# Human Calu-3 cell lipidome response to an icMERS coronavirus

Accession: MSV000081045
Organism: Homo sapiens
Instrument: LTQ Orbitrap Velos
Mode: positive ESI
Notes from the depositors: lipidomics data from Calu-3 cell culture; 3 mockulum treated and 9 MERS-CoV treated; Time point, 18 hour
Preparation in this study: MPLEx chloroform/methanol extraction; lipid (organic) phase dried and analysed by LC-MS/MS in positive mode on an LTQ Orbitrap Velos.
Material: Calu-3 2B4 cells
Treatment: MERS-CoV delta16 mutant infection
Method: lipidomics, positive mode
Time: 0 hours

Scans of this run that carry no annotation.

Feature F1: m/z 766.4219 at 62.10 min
163.9560,3|184.0554,16|378.2816,2|400.2469,3|406.3281,5|428.4611,4|603.6440,4|625.5410,21|641.7104,2|642.6444,3|643.7582,4|668.5289,25|707.5733,40|723.5741,100|748.4905,6|749.6635,3

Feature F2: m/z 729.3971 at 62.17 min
183.1992,8|333.4073,5|337.2806,8|338.3671,5|340.0632,4|341.3793,4|342.0464,3|343.1089,3|344.2213,13|355.4208,9|390.4431,4|391.3228,24|392.3224,6|393.3561,6|519.6163,2|593.6388,7|599.4106,11|601.8901,5|631.7264,3|669.5239,18|671.7690,3|686.7170,5|693.6498,5|711.1765,18|712.4368,100

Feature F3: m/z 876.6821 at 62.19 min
183.9903,100|564.5496,3|691.6946,4|693.7693,5|734.6993,4|735.7544,91|794.7652,2|816.7488,7|817.8173,7|832.7271,3

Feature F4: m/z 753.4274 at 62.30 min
163.9964,2|361.3492,14|362.3300,11|364.4001,9|365.3785,8|389.3792,3|390.4447,5|392.3831,57|393.3583,43|414.4088,5|459.3405,2|611.7573,6|612.6885,13|628.7286,100|629.7177,76|630.5816,3|655.7635,10|709.6298,45|710.6449,28|734.8087,3|735.7308,23

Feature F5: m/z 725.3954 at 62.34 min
333.3323,30|339.9740,26|351.3757,100|364.2862,3|706.7014,5|707.8927,13|708.5159,43

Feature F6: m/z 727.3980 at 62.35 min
183.0443,3|191.0549,3|333.3812,26|334.3994,4|335.3578,12|340.0091,21|341.0083,6|342.0331,15|349.7485,2|351.3046,100|352.4009,45|353.4190,71|364.2994,12|368.9112,3|404.4166,4|448.4186,4|454.4472,5|481.4675,3|553.4211,4|613.7032,4|629.5390,2|643.9788,2|655.8048,3|667.7161,3|668.5285,16|671.4981,5|684.7148,9|708.8029,12|709.8885,23|710.5115,65

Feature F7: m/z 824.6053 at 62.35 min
124.9998,3|184.0733,100|397.3676,12|683.5981,13

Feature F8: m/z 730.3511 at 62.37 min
184.0198,4|339.3086,19|340.2768,18|364.2810,19|365.3645,15|367.4496,5|368.2803,6|392.2856,100|393.3133,78|633.7437,2|712.6791,9|713.7247,23

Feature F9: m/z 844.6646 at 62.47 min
184.0305,56|184.9997,16|186.0170,6|460.5139,8|645.7917,2|659.6935,100|721.6276,5|785.6909,17|801.6788,8|826.8450,5

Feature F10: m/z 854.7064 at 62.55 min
120.9666,3|124.9998,4|184.0735,100|185.0769,6|186.0776,5|207.9990,3|222.0153,2|670.6130,5|671.6152,30|713.5799,3|795.6104,19|811.5589,3

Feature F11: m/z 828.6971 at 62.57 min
184.0083,100|185.0046,18|186.0189,3|629.6295,16|643.7571,8|666.7723,5|685.8230,4|686.7229,4|687.7019,35|769.6162,6|770.7266,3|785.7428,16|810.7366,31|811.6445,3

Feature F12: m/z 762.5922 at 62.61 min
184.0048,100|184.9887,10|185.9937,3|577.5748,13|621.7739,6|744.7880,2

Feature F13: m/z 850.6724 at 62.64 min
124.9999,1|184.0735,41|185.0770,1|850.6744,100

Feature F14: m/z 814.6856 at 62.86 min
183.9798,92|184.9804,5|264.2582,3|265.2175,4|620.7045,3|621.6750,5|629.6469,4|630.6884,6|631.7146,39|632.7418,54|633.6954,100|634.6658,22|635.7158,11|648.7834,2|649.6999,13|650.6963,23|651.7131,44|652.7006,8|673.6514,22|754.5273,10|755.6816,3|795.7396,11|796.7334,10

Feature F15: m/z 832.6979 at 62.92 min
183.9626,49|184.9680,7|385.2846,27|446.3529,2|448.3698,100|474.4881,2|773.5136,2|788.5508,4|789.6385,7|813.8290,2|814.7092,31

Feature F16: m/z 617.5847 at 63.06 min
91.0543,3|93.0695,21|95.0853,62|97.0646,22|97.1009,32|105.0697,4|107.0854,18|109.1010,50|111.0806,4|111.1168,16|113.0963,3|121.1011,42|123.1168,32|125.1321,5|133.1011,3|135.1169,33|137.1324,11|149.1326,16|151.1484,8|153.1275,3|161.1312,3|163.1479,9|165.1641,6|177.1628,4|179.1786,3|250.2536,11|264.2684,9|277.2523,7|279.2680,43|293.2852,5|307.2992,77|335.3304,23|559.5858,3|575.6182,4|599.5717,15|617.5902,100

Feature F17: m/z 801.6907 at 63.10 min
183.9723,100|184.8430,5|639.7372,4|660.6574,7|783.7368,11

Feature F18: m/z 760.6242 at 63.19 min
184.0428,57|339.3365,7|340.3271,8|341.3366,4|364.3325,26|365.3229,30|366.3258,12|367.3812,7|368.3684,10|369.3925,6|391.3728,3|392.3657,26|393.3638,34|394.3718,18|395.4432,7|396.4369,13|397.4188,7|420.3902,29|421.4076,45|422.4006,23|447.4131,2|619.7104,100|741.7359,10|742.7334,25

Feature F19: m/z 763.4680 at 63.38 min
183.9981,53|185.0027,12|186.0459,5|280.7618,2|283.0991,2|284.1727,2|322.0147,27|323.0496,8|389.4576,26|390.4399,40|407.4464,58|408.4553,100|441.3876,2|495.3252,2|506.1596,4|507.2728,6|508.3011,2|617.7458,5|618.7424,4|620.7465,3|621.8383,4|622.7034,9|623.6849,8|639.7026,9|640.7061,18|643.7206,7|644.7698,4|665.7136,11|666.6356,9|705.6777,2|745.8748,7|746.8476,26|747.6469,21

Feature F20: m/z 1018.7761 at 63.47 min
410.4087,14|428.4149,10|496.7581,17|497.5209,13|510.4904,6|522.7297,11|523.7771,19|560.8580,6|577.6212,7|650.4797,6|676.7701,23|694.8664,11|719.9023,7|750.4976,10|771.1234,8|826.6681,6|829.9201,8|834.8021,7|838.7894,24|855.7953,9|856.7685,90|857.7115,9|878.6176,9|899.9634,6|901.1228,9|917.1674,11|945.0032,7|953.3577,7|958.3136,17|959.4271,12|961.0558,8|975.6357,6|983.0472,7|1000.9311,100|1001.8077,11|1010.5469,10

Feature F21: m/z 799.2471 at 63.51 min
184.0145,100|185.0802,6|422.5060,2|591.6010,3|592.7350,4|614.7262,3|615.7258,3|618.9431,5|636.9139,2|657.6937,26|658.7401,8|738.6220,9|739.6677,76|740.7148,13|755.6687,7|763.6651,2|780.7982,8|781.8120,10|782.6729,2

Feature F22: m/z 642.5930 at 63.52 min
121.0929,3|123.1282,2|124.1425,3|160.9370,3|206.7875,2|253.1553,3|267.2857,4|284.2981,3|285.2987,8|286.2987,3|292.3020,3|335.0475,3|357.8611,3|358.3602,3|370.8651,3|383.3152,3|390.1973,3|422.2375,2|448.3258,3|449.6994,3|465.1870,3|469.4810,5|470.4840,5|504.3456,2|606.6129,7|624.6194,100|642.5980,21

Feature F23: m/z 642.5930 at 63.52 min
339.3359,11|340.2994,25|341.3177,32|342.3461,27|343.3495,18|369.3762,2|469.5717,4|470.5715,3|606.9973,7|607.6564,72|623.9090,6|624.7639,100|625.6653,67

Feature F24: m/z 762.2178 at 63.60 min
183.9913,49|185.0067,7|281.0958,7|282.0718,4|283.0479,9|284.0625,3|285.0102,2|301.0645,3|422.4056,2|430.1790,2|431.1472,5|432.2327,3|433.1099,3|504.2720,3|505.1658,9|506.1339,6|507.1806,11|577.6357,3|619.7614,8|620.6501,100|621.6505,24

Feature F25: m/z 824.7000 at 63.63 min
121.1011,2|124.9998,4|135.1169,2|146.9819,3|184.0735,99|252.2688,5|264.2688,26|266.2846,13|278.2844,59|279.2878,2|280.2999,21|282.2791,2|292.3001,100|293.3032,4|296.2947,6|310.3105,9|632.6351,3|641.6041,4|642.6159,5|644.6348,12|646.6505,8|662.6462,3

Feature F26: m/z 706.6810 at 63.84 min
183.9942,54|453.3756,4|454.2468,6|565.6020,10|579.4655,39|580.4449,100|581.4021,6|630.7662,9|648.7054,14|688.7711,8|689.7388,4|706.6890,24

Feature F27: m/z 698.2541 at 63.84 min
147.0657,11|149.0449,47|167.0555,6|207.0325,19|209.0119,4|221.0845,100|225.0430,60|239.0951,34|281.0513,39|295.1031,33|299.0620,27|313.1140,3|341.0182,2|355.0705,9|369.1219,14

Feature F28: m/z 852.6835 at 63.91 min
184.0191,100|184.9797,3|653.6587,3|669.7259,7|710.7543,8|711.7532,37|792.7501,22|793.7391,38|808.7546,15|809.8307,10

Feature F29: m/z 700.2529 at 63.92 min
146.1298,2|147.0658,16|149.0448,60|150.0430,5|151.0415,5|167.0554,9|207.0323,23|208.0333,4|209.0281,5|221.0844,100|222.0851,24|223.0808,31|225.0430,64|226.0440,14|227.0395,20|239.0950,28|240.0957,8|241.0917,10|281.0513,31|282.0520,11|283.0487,19|295.1028,23|296.1028,10|297.1009,12|299.0619,25|300.0631,10|301.0589,12|315.1135,3|337.2739,4|355.0711,4|356.0674,3|357.0677,6|369.1259,3|370.1206,5|371.1211,6|596.1113,2

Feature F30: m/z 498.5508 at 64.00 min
184.2063,5|185.2096,4|212.2375,3|213.2410,3|240.2688,33|241.2723,34|242.2755,3|244.2636,4|245.2673,4|255.2879,2|268.3002,45|269.3036,60|270.3069,7|272.2950,5|273.2982,6|296.3315,26|297.3348,42|298.3383,6|300.3262,3|301.3294,5|324.3630,2|325.3658,5|352.3942,2|353.3978,6|479.5383,47|480.5413,14|498.5517,100

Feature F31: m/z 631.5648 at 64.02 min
95.0854,2|97.1011,3|109.1012,2|266.2846,100|267.2878,14|284.2952,19|285.2985,3|349.3473,4|366.3736,6|614.6240,48|615.6281,18

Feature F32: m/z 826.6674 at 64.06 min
183.9511,100|504.3643,4|627.5829,10|643.7670,2|684.7077,6|685.6780,17|725.6424,3|765.7892,3|766.6550,30|767.6692,32|782.6381,13|783.6216,15

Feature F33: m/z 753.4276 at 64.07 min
339.9953,22|361.3981,37|379.3693,100|392.3211,8|393.3333,4|697.5753,5|709.6530,3|734.8908,4|735.8334,10|736.4733,23

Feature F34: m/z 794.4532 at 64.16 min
184.0125,36|264.3311,4|400.3842,4|414.3707,3|427.4361,3|521.5811,2|611.7087,2|614.7778,6|631.7602,3|653.6771,23|669.7687,4|670.7975,6|696.6649,3|734.6668,8|735.6689,100|737.8440,3|751.6863,80|775.8660,2|776.7677,3

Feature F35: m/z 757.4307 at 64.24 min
184.1094,7|222.1951,3|340.0608,14|342.0327,29|343.1061,7|365.3393,30|366.4156,7|377.3932,8|379.7010,32|381.4289,100|382.4116,29|391.3273,8|392.3925,17|393.3969,3|420.4908,5|423.4932,7|555.6316,8|574.5980,5|580.7319,4|587.9512,4|600.7067,3|601.7807,5|615.9109,5|633.6278,3|672.6954,3|681.8531,5|683.9062,6|697.6461,83|698.6854,26|713.5972,10|714.6878,12|715.2919,4|722.3760,10|738.7171,20|739.7188,48|740.5573,64

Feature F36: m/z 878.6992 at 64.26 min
183.9618,89|184.9549,4|592.5041,3|695.6762,4|736.7510,6|737.7222,100|818.6834,3|819.7072,11

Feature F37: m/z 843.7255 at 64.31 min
184.0111,90|184.9999,10|186.0667,3|659.6528,51|682.7406,100|784.8624,2|785.6843,8|826.0909,3|826.8304,15

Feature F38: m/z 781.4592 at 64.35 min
184.0234,3|362.4105,3|373.0986,4|389.4414,5|390.4346,3|392.3616,12|393.4395,8|420.4140,8|421.4451,8|442.4008,2|597.6589,2|598.5899,2|639.7448,50|640.7720,100|654.7928,3|655.7245,7|656.7575,56|657.7443,20|683.7667,16|721.5411,21|722.6754,14|737.6478,45|738.6521,30|762.8585,5|763.8077,6

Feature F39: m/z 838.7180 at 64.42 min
146.9819,4|184.0734,5|280.3000,21|281.3034,12|292.3002,100|293.3033,66|310.3105,9|311.3140,6|647.6534,4|655.6203,5|656.6264,15|658.6498,3|659.6530,16|661.6697,8|677.6637,4|780.6189,7

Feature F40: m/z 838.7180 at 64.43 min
292.3237,4|293.3356,3|646.7390,2|647.8014,6|658.8189,31|659.7812,100|660.7840,4|661.7819,11|676.8388,14|677.7752,41|779.7290,13|780.7175,23
